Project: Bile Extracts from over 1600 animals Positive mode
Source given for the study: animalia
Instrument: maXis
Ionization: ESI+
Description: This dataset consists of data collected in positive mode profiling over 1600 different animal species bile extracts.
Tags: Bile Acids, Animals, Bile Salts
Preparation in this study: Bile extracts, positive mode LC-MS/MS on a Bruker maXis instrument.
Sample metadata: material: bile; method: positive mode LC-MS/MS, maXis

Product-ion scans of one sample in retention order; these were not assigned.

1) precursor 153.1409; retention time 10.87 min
+++, above 40% of base peak	153.139
++, 10-40%	96.084
+, below 10%	96.068 98.088 111.099 125.113

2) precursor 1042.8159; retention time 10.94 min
+++, above 40% of base peak	226.954 362.924 430.914
++, 10-40%	158.969 270.977 294.943 334.990 431.907 498.893 702.863
+, below 10%	107.953 160.974 270.912 278.904 312.045 336.905 356.177 363.882 396.911 420.876 430.814 566.843 566.878 567.875 634.839 634.892 638.922 770.856

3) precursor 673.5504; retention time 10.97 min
+++, above 40% of base peak	305.207
++, 10-40%	158.961 200.952 226.957 306.210 673.554
+, below 10%	119.081 134.016 135.005 216.922 268.935 306.172 330.827 336.937 369.343 670.608 671.591 671.643

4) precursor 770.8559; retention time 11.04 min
+++, above 40% of base peak	226.952
++, 10-40%	158.965 294.942 362.922
+, below 10%	227.955 228.958 430.908

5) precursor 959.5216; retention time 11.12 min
+++, above 40% of base peak	226.953
++, 10-40%	158.966 294.939
+, below 10%	227.953

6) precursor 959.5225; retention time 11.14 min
+++, above 40% of base peak	226.952
++, 10-40%	158.969 294.939

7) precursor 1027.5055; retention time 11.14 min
+++, above 40% of base peak	226.952
++, 10-40%	158.963 294.938

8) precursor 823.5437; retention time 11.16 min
+++, above 40% of base peak	158.967
++, 10-40%	159.967 687.565 688.566
+, below 10%	134.999 226.950 421.239 687.435 687.480 688.407 689.537 689.571 689.627 754.550 755.496 755.551 756.555

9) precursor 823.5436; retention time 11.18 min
+++, above 40% of base peak	158.966
++, 10-40%	687.515 687.567 688.577 755.539
+, below 10%	226.920 421.237 688.506 689.551 689.583 755.468

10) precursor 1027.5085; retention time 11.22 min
+++, above 40% of base peak	226.951
++, 10-40%	158.965 294.940
+, below 10%	362.924

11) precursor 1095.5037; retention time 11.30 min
+++, above 40% of base peak	226.952
++, 10-40%	158.965 294.935 362.925
+, below 10%	430.911

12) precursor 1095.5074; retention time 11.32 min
+++, above 40% of base peak	226.951
++, 10-40%	158.967 294.934
+, below 10%	135.005 227.958 362.917 430.910

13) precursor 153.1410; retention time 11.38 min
+++, above 40% of base peak	153.140
++, 10-40%	125.110
+, below 10%	96.085 98.085 99.099 111.097 112.091 123.097

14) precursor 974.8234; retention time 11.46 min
+++, above 40% of base peak	226.950
++, 10-40%	158.967 294.943 362.926 430.905 498.896
+, below 10%	107.973 226.899 243.944 270.974 430.793 435.095 501.989 566.858 634.799 634.892

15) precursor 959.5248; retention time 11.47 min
+++, above 40% of base peak	226.951
++, 10-40%	158.968 294.942
+, below 10%	227.947 362.922

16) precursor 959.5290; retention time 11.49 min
+++, above 40% of base peak	226.954
++, 10-40%	158.966 226.910 294.943
+, below 10%	159.965 227.944 362.859

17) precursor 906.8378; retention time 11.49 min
+++, above 40% of base peak	226.952
++, 10-40%	294.939 362.925 430.911
+, below 10%	107.970 158.966 239.089 270.965 299.064 362.866 429.088 498.904

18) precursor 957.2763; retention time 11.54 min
+++, above 40% of base peak	158.967 226.950
++, 10-40%	227.954 294.936 430.909
+, below 10%	135.001 177.064 270.965 272.996 276.865 362.923 447.864 498.880 518.980 892.673

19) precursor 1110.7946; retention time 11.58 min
+++, above 40% of base peak	226.951 430.909
++, 10-40%	158.959 294.941 362.919 498.889 566.876 702.860
+, below 10%	135.007 175.957 200.947 225.063 227.953 325.208 328.114 341.023 364.938 431.874 432.847 521.896 567.892 601.204 634.896 754.518 770.844 1006.802

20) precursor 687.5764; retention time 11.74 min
+++, above 40% of base peak	319.223
++, 10-40%	320.226 321.234 687.568
+, below 10%	685.438

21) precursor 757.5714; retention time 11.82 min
+++, above 40% of base peak	319.223 321.239 687.560 689.582 690.581
++, 10-40%	184.053 184.076 226.960 320.225 321.191 322.241 688.572 689.500 691.593
+, below 10%	110.113 135.016 159.114 216.927 217.057 304.189 319.149 321.161 369.339 385.247 425.654 573.475 689.384

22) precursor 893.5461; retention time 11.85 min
+++, above 40% of base peak	158.967 226.953
++, 10-40%	159.971 319.223 687.556 688.572 689.587
+, below 10%	216.918 321.224 687.419 688.532 689.535 690.599

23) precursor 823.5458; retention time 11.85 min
+++, above 40% of base peak	319.223 320.229 321.234 687.564 688.572 689.584
++, 10-40%	158.967 226.943 322.247 687.414 688.507 690.583
+, below 10%	135.006 146.994 162.057 172.036 179.035 203.181 264.267 319.144 320.185 321.133 321.159 369.343 421.241 474.911 688.322 804.713

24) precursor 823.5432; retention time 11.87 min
+++, above 40% of base peak	319.227 687.568 689.593
++, 10-40%	226.948 320.226 321.236 687.474 688.568 690.590
+, below 10%	158.963 322.238 362.931 369.354 688.468 690.491 691.552

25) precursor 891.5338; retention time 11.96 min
+++, above 40% of base peak	158.966 226.951
++, 10-40%	688.569
+, below 10%	226.904 227.958 319.222 320.220 321.245 687.559 689.569

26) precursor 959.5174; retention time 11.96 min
+++, above 40% of base peak	226.951
++, 10-40%	158.966 687.569
+, below 10%	294.938 319.224 688.570 689.578

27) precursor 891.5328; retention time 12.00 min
+++, above 40% of base peak	158.967 226.954
++, 10-40%	687.571
+, below 10%	319.194 319.228 689.515 689.585

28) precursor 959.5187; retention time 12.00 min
+++, above 40% of base peak	226.952
++, 10-40%	158.967 294.942
+, below 10%	319.223 687.550 688.593

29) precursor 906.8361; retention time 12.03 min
+++, above 40% of base peak	226.953
++, 10-40%	158.970 362.922 430.909
+, below 10%	107.967 135.008 270.979 294.942 298.029 319.203 363.933 498.889 687.574

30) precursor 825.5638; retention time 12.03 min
+++, above 40% of base peak	319.220 687.564 689.586
++, 10-40%	158.964 226.954 320.229 321.240 688.577 690.588
+, below 10%	163.145 206.076 216.922 270.987 303.190 319.132 320.168 322.250 362.912 421.231 687.455 688.441 689.432 689.493 691.578

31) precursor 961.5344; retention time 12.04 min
+++, above 40% of base peak	226.952
++, 10-40%	158.965 294.933
+, below 10%	319.225 687.571 688.578

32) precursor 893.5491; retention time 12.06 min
+++, above 40% of base peak	158.965 226.950
++, 10-40%	362.922 689.583
+, below 10%	176.979 216.923 226.893 227.954 271.002 284.920 319.224 352.904 687.567 688.546

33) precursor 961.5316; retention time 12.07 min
+++, above 40% of base peak	226.952
++, 10-40%	158.965 294.937
+, below 10%	227.958 270.982 687.568

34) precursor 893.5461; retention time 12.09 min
+++, above 40% of base peak	158.966 226.949
++, 10-40%	216.926 687.560
+, below 10%	200.956 227.948 270.972 283.970 294.933 319.231 336.914 352.863 352.905 362.916 420.887 482.980 688.566 690.583 691.518

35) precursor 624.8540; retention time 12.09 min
+++, above 40% of base peak	622.025
++, 10-40%	158.954 216.922 226.953 477.982 540.005 623.027
+, below 10%	135.005 200.944 218.924 309.933 331.958 393.956 475.952 475.995 539.968 541.014 558.023 621.906

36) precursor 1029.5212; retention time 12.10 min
+++, above 40% of base peak	226.952
++, 10-40%	158.964 294.935
+, below 10%	135.005 216.915 362.928 420.873

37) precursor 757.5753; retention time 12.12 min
+++, above 40% of base peak	184.073
++, 10-40%	216.925 226.950 689.586
+, below 10%	158.967 226.922 319.217 687.559 688.571 690.563

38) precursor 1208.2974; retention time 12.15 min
+++, above 40% of base peak	226.953 1208.297
++, 10-40%	158.966 243.946 362.916 430.904 566.885
+, below 10%	200.953 226.897 239.094 243.906 270.995 294.896 294.930 325.035 464.881 472.898 498.863 524.901 530.827 583.877 634.870 689.574 719.752 779.800 787.762 803.794 804.808

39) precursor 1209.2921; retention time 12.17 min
+++, above 40% of base peak	226.954 1207.292 1209.295
++, 10-40%	158.964 362.921 430.904
+, below 10%	135.005 200.948 294.938 336.928 404.903 431.918 463.885 488.882 498.899 515.868 566.900 598.829 598.869 600.864 631.122 666.821 702.880 734.824 754.546 780.542 781.530 845.733

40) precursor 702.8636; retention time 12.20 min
+++, above 40% of base peak	226.953
++, 10-40%	158.966 362.924
+, below 10%	294.941 430.913

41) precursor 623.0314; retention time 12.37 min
+++, above 40% of base peak	477.988 540.006 623.027
++, 10-40%	351.956 393.969 395.967 413.973 415.965 455.987 475.991 541.002 558.015
+, below 10%	227.986 245.935 269.937 289.941 290.918 292.921 331.952 352.940 353.961 411.978 413.933 416.957 457.979 477.920 478.979 559.022

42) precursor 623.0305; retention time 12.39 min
+++, above 40% of base peak	540.005 558.015 623.030
++, 10-40%	331.957 351.961 393.966 413.977 415.973 455.980 475.994 477.988 541.003
+, below 10%	204.973 248.976 269.937 274.933 289.941 290.932 292.923 329.955 333.955 349.959 354.937 371.977 373.968 416.966 478.997 559.024

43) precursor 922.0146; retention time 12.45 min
+++, above 40% of base peak	922.026
++, 10-40%	301.146 789.975
+, below 10%	121.017 283.147 577.717

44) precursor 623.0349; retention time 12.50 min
+++, above 40% of base peak	540.005 623.031
++, 10-40%	331.952 351.963 393.968 413.977 415.973 455.988 475.992 477.990 541.012 558.017
+, below 10%	125.995 204.975 247.935 289.946 291.943 329.958 349.969 352.944 373.966 395.962 457.975 478.984 559.020

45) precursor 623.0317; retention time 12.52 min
+++, above 40% of base peak	540.007 623.031
++, 10-40%	331.951 393.968 413.976 415.975 455.985 475.995 477.989 541.007 558.016
+, below 10%	204.975 269.938 289.942 290.925 329.955 333.951 351.957 373.960 391.973 457.983 478.979

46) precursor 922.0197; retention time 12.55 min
+++, above 40% of base peak	922.023
++, 10-40%	301.138
+, below 10%	138.097 170.942 170.996 248.895 258.916 301.092 304.940 344.882 489.137 622.026 623.026 705.982 739.940 789.962 796.705 862.426

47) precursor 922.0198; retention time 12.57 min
+++, above 40% of base peak	922.024
++, 10-40%	301.135 622.037 790.015
+, below 10%	301.067 330.827 354.828 470.368 621.970 641.012 710.171 717.659

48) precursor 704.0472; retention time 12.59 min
+++, above 40% of base peak	644.008
++, 10-40%	643.926 645.008
+, below 10%	156.933 184.072 260.918 283.906 495.276 530.808 540.006 602.017 622.306

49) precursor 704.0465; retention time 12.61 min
+++, above 40% of base peak	644.009
++, 10-40%	622.028 645.016
+, below 10%	184.062 248.918 328.864 443.184 485.104 510.941 557.668 602.034 621.985 634.732 639.955 643.907

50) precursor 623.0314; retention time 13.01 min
+++, above 40% of base peak	477.989 540.006 623.031
++, 10-40%	331.952 393.969 413.974 415.974 455.988 475.993 541.010 558.016
+, below 10%	125.995 245.936 287.949 289.942 290.926 311.948 329.954 333.946 351.959 353.954 373.964 395.962 457.986 478.975 559.023

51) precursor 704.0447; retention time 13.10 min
+++, above 40% of base peak	644.007
++, 10-40%	645.003
+, below 10%	259.930 493.348 602.019

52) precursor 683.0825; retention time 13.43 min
+++, above 40% of base peak	622.030
++, 10-40%	540.010 623.028
+, below 10%	558.040 621.887 622.909 624.042

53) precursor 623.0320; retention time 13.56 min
+++, above 40% of base peak	477.991 540.006 623.032
++, 10-40%	331.953 393.970 413.976 415.971 455.988 475.996 541.009 558.018
+, below 10%	125.993 269.936 287.948 289.943 290.928 291.941 351.960 352.948 353.949 395.971 457.987 478.987

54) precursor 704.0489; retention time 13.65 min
+++, above 40% of base peak	644.013
++, 10-40%	602.031 643.937 644.984
+, below 10%	299.072 324.205 339.994 539.780 622.012 622.047 646.002
